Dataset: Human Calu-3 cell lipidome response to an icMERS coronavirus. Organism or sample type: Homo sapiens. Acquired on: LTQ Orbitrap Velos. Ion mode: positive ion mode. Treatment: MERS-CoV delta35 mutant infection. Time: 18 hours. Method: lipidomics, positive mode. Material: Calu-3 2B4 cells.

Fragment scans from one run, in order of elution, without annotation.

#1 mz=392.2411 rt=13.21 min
strong (>30%): 307.1846 308.1870 392.2451
medium (5-30%): 306.1809 374.2440
weak (<5%): 309.1708

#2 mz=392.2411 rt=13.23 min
strong (>30%): 307.2068 308.1780 374.2819
medium (5-30%): 289.1663 306.2410 363.2764
weak (<5%): 223.1007 224.1008 290.1759 309.1646

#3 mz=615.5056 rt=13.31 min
strong (>30%): 318.2258
medium (5-30%): 319.3231 320.1938 474.5322 475.4737 502.5667 503.4132 531.3621 572.3309 597.3905 598.3127 599.5330
weak (<5%): 416.3495 555.4800

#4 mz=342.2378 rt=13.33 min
strong (>30%): 300.2823 306.3029 324.2516
medium (5-30%): 221.0975 222.1421 253.2830 281.2459 282.2142 286.2222 297.2823 307.2696 310.1539 325.2016 340.2488

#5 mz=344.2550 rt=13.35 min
strong (>30%): 326.3326 327.2446
medium (5-30%): 192.1659 232.1113 255.3205 288.2337 298.2577 301.0399 306.3247 308.3209 309.3044 314.3395 327.8654 341.3835

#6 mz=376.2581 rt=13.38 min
strong (>30%): 293.2379 358.3284 359.3405
medium (5-30%): 255.2617 294.2096 302.2094 303.3658 317.3035 319.3734 321.2594 331.3883 341.4058 349.3309 360.2871

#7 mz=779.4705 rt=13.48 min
strong (>30%): 482.1697 483.0426 580.6891 594.7896 681.5763 694.3217 695.3420 720.3268 735.9586 761.6086
medium (5-30%): 579.8124 592.7798 611.1698 706.2783

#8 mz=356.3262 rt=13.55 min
strong (>30%): 313.2089 318.2794 320.3074 338.2493
medium (5-30%): 233.2101 234.1183 256.2570 283.2520 284.2291 296.1934 299.1435 300.1557 310.3730 339.2180

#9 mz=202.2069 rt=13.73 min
strong (>30%): 88.0838 89.0707 102.0743 103.0365 116.0616 117.1351
medium (5-30%): 89.8612 100.0564 130.0556 142.1249 145.1149 159.0727 161.0629 185.0565

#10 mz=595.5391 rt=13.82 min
strong (>30%): 396.3125 493.7951 517.1256 535.4240 537.5766 577.3878 578.3616
medium (5-30%): 376.2480 510.4290 521.5765 536.9380 549.4081 551.3768 564.4155

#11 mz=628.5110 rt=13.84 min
strong (>30%): 516.4803
medium (5-30%): 474.4614 489.4614 515.7335 517.4649
weak (<5%): 377.2863 543.5664 611.5225 613.5749

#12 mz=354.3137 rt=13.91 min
strong (>30%): 102.9743 174.9911 318.2182 336.2787 337.2583
medium (5-30%): 140.1232 280.2381 296.1442 308.3625
weak (<5%): 138.1734 279.2382 310.2884 326.2665 335.3330

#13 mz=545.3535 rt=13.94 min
strong (>30%): 487.3227 527.3161 528.2903
medium (5-30%): 266.1516 309.2681 451.4384 461.3860 464.2598 469.4099 485.2819 489.2621 501.3279 503.3178 510.3085

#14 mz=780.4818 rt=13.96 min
strong (>30%): 390.1869 723.4407 764.5295
medium (5-30%): 274.3203 595.5082 683.5455 696.0931 697.2239 719.1832 721.3882 736.6273 737.7865 759.3584 763.3033

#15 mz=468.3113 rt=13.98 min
strong (>30%): 184.0259 450.3401
medium (5-30%): 104.0969
weak (<5%): 451.3723

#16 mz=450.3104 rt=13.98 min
strong (>30%): 125.0003 128.9535 163.0156 308.1976 374.2428 391.2238
medium (5-30%): 110.9323 172.0441 179.1651 222.0052 227.8131 251.1342 339.3406 392.2535

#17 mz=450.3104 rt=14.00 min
strong (>30%): 392.3120
medium (5-30%): 386.7816 390.4464 391.2987 394.2382 415.3297 432.3389 433.4146
weak (<5%): 365.2982 387.4066 393.1725 395.1967 406.4077 408.3460

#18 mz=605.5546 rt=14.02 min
strong (>30%): 247.2698 265.2549 267.2318 547.4473 587.3992 588.4537
medium (5-30%): 135.0322 321.3031 412.2836 492.3144 503.2966 521.3408 531.5737 589.4023

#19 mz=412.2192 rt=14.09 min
strong (>30%): 355.1505 356.1584 412.2208
medium (5-30%): 313.1527
weak (<5%): 257.0899 328.1634 369.2152

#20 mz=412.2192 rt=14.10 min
strong (>30%): 355.1873 356.1588
medium (5-30%): 313.1477 369.2269

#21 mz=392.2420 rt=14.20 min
strong (>30%): 307.1848 308.1874 392.2452
medium (5-30%): 306.1813

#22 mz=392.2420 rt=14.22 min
strong (>30%): 307.2275 308.1801
medium (5-30%): 306.2513 363.3001 374.2909
weak (<5%): 223.1154 224.1229 289.2047 309.1447

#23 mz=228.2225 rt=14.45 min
strong (>30%): 193.0945 211.1209
medium (5-30%): 191.1544 192.1987 210.1233
weak (<5%): 96.0275 110.0927 116.0658 136.0447 143.0324 144.0308 157.0349 171.1326 172.1128

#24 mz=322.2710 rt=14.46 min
strong (>30%): 321.2610 322.2707
medium (5-30%): 321.2311
weak (<5%): 321.0746 321.1096 321.1250 321.1432 321.1622 321.1761 321.1955 321.3340 321.3517 321.3693 321.3866

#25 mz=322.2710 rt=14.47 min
strong (>30%): 304.2635 305.2165
medium (5-30%): 184.1992 198.1510 207.2101 220.1143 224.2162 238.2014 252.2119 262.1919 263.1952 269.2289 287.2941 294.3111

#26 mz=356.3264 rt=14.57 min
strong (>30%): 320.2909
medium (5-30%): 227.1989 266.3202 271.2372 288.2076 299.2669 300.2297 313.1902 318.3353 338.2794 339.2428
weak (<5%): 268.0824 283.2631 298.3484

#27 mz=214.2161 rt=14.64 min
strong (>30%): 57.0711 71.0787 85.0728 88.0156 99.0989 102.1086 172.0835 197.1106
medium (5-30%): 97.0677 114.0698 130.0554 154.0309 179.2231 186.1769

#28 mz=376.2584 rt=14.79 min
strong (>30%): 293.1995 320.1351 358.3413
medium (5-30%): 302.2053 318.3044 319.1913 359.2812
weak (<5%): 209.1390 256.2043 292.2293 294.2000 303.2456 309.2083 348.2563

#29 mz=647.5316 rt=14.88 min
strong (>30%): 508.4249 535.4588 600.6461
medium (5-30%): 140.0990 396.3038 460.5014 509.4445 526.4907 534.8450 536.4427 629.5563
weak (<5%): 486.5282 488.5189 601.6774

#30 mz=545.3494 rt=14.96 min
strong (>30%): 184.0735
medium (5-30%): 185.0769 266.1368
weak (<5%): 128.9530 181.0318 186.0237 261.2830 264.9861 420.2677 470.4523 524.6830 527.3462

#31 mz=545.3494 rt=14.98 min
strong (>30%): 184.0303 527.4246
medium (5-30%): 185.1149 266.1389 282.1976 284.1403 461.3809 485.2967 486.2687 489.3102 509.5328 510.4169 526.4844 528.4781

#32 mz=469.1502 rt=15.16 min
strong (>30%): 450.3327 451.3170 452.3953
medium (5-30%): 235.1667 243.9025 269.2274 307.2483 397.3171 409.3695 411.3973 412.3112 425.0529 433.4320 441.2958

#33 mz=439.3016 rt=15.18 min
strong (>30%): 214.1818 226.2035 379.4164 421.4978
medium (5-30%): 307.2798 309.3330 351.3335 365.3614 367.3565 381.0961 383.2594 403.4264 420.8304 422.4259

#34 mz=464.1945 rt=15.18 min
strong (>30%): 164.9213 270.2414 407.1006 408.1051
medium (5-30%): 111.1467 116.8483 128.9538 162.1043 386.9418

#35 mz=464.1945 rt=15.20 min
strong (>30%): 447.2047
medium (5-30%): 407.1612 408.1003 445.4487 446.4551
weak (<5%): 226.2044 239.0867 270.3322 403.3603 404.4138 406.2856 419.4694 428.1362

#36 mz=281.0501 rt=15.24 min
strong (>30%): 245.2395 263.2620 264.2369
medium (5-30%): 246.2204
weak (<5%): 123.0722 149.0898 151.1379 161.0943 163.1425 165.1182 179.1139 184.1828 221.1745 223.1900

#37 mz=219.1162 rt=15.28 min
strong (>30%): 91.0015 141.0614 149.0775 201.0177
medium (5-30%): 107.0789 121.0659 135.0793 159.0329 161.1388 162.9999 173.0280 177.1488 178.0725 191.1217

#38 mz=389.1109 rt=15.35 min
strong (>30%): 109.1022 123.0810 123.1159 128.9536 137.0952 149.0589 209.8752 246.1042 311.3070 312.8692 333.1378 351.8802 368.7279 371.2876

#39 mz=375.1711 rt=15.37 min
strong (>30%): 319.1096 375.1725
medium (5-30%): 263.0471
weak (<5%): 255.2323

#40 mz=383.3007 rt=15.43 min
strong (>30%): 261.1165 309.2637 323.2337 365.2924
medium (5-30%): 251.1945 267.1621 295.2526 311.1755 325.2089 327.1151 338.1672 339.2518 355.2433 366.3206

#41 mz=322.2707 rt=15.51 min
strong (>30%): 303.3123 304.2320 305.2352
medium (5-30%): 123.0995 193.1334 196.2109 198.0750 235.2111 261.2761 262.2710 263.1587 286.2668 287.2686 294.2078

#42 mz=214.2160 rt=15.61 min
strong (>30%): 88.0576 102.1206 116.0617 179.1200 196.1349 197.0528
medium (5-30%): 99.9769 130.0945 144.0557 157.0556 158.0420 161.1157 186.1558 195.1541

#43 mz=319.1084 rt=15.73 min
strong (>30%): 263.0470 319.1096

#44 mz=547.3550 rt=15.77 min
strong (>30%): 530.3745
medium (5-30%): 486.3848 487.3353 529.3832 547.3565
weak (<5%): 404.3176 488.3441 489.3213 505.2578

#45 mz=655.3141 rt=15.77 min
strong (>30%): 181.0265 313.1205 369.1833 543.1917 599.2543
medium (5-30%): 175.0158 227.0473 231.0786 257.0580 283.1098 331.1310 487.1289 544.1939 600.2577

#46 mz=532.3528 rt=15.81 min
strong (>30%): 487.3311
medium (5-30%): 431.2907
weak (<5%): 375.2131 488.0539

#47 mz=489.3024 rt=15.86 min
strong (>30%): 376.1758 377.1786
medium (5-30%): 210.1104 319.1103 320.1132 321.1154 375.1741 433.2399
weak (<5%): 95.1041 209.7560 284.1569 432.2454 442.7007 477.0529

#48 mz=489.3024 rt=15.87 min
strong (>30%): 432.3122 433.2495
medium (5-30%): 376.1886 377.1913
weak (<5%): 431.2523

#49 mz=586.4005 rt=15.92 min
strong (>30%): 487.3178 526.2833 569.4476
medium (5-30%): 431.3388 525.3069 527.2822 528.3629 530.2679 544.3221 545.3663 563.3453 568.3743 586.3923
weak (<5%): 486.3533

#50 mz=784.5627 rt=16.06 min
strong (>30%): 298.2495 487.3176 766.5094
medium (5-30%): 263.1919 280.2507 281.2050 431.2540 728.5406
weak (<5%): 245.2138 764.8580

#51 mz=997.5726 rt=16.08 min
strong (>30%): 509.2946 510.3080 511.3088
weak (<5%): 941.6971

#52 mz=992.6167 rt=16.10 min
strong (>30%): 484.5399 560.2568 583.4590 591.6952 693.3134 743.3657 860.1192 911.6048 913.8745 933.2988 934.6179 962.7693 974.6310 975.5768

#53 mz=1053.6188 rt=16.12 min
strong (>30%): 509.4003 531.4570 546.3598 567.3720 993.4784 994.9136 995.6456 997.5034 1035.9838
medium (5-30%): 485.2660 545.3691 566.3239 988.3130 998.5518

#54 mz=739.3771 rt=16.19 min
strong (>30%): 487.3342 488.3427 545.4424
medium (5-30%): 195.0659 253.1803 431.2978 432.3923 526.3168 531.3384 641.5051 679.8449 695.3978 721.6468 722.4568

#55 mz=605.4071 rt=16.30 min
strong (>30%): 547.4289
medium (5-30%): 265.2290 267.3093 493.5680 509.4586 546.4109 587.5251 588.5334
weak (<5%): 247.2357 321.3380 519.5742 531.6049 545.3428 569.7111

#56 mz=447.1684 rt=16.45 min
strong (>30%): 335.1573 391.1430
medium (5-30%): 215.1005 223.0369 241.1818 258.9709 271.1805 279.0996 429.3504 431.1624
weak (<5%): 159.0260 176.9852 243.2439 289.0933

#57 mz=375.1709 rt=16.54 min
strong (>30%): 319.1093 375.1721
medium (5-30%): 263.0468

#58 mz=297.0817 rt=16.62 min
strong (>30%): 279.2141 281.0184
medium (5-30%): 219.1274 261.1795 280.2017
weak (<5%): 137.1105 151.0218

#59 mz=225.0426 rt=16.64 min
strong (>30%): 207.1367 209.0198
medium (5-30%): 109.0560 123.0262 137.1735 179.1982 208.1132 211.0562
weak (<5%): 95.0710 151.0435 165.1014 189.2408 197.1313 206.2117

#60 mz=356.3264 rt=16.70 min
strong (>30%): 286.0099 320.2558
medium (5-30%): 266.9991 268.0000 285.0092
weak (<5%): 97.0709 102.8762 102.8802 117.1313 119.0418 166.8675 217.8588 258.9740 259.0720
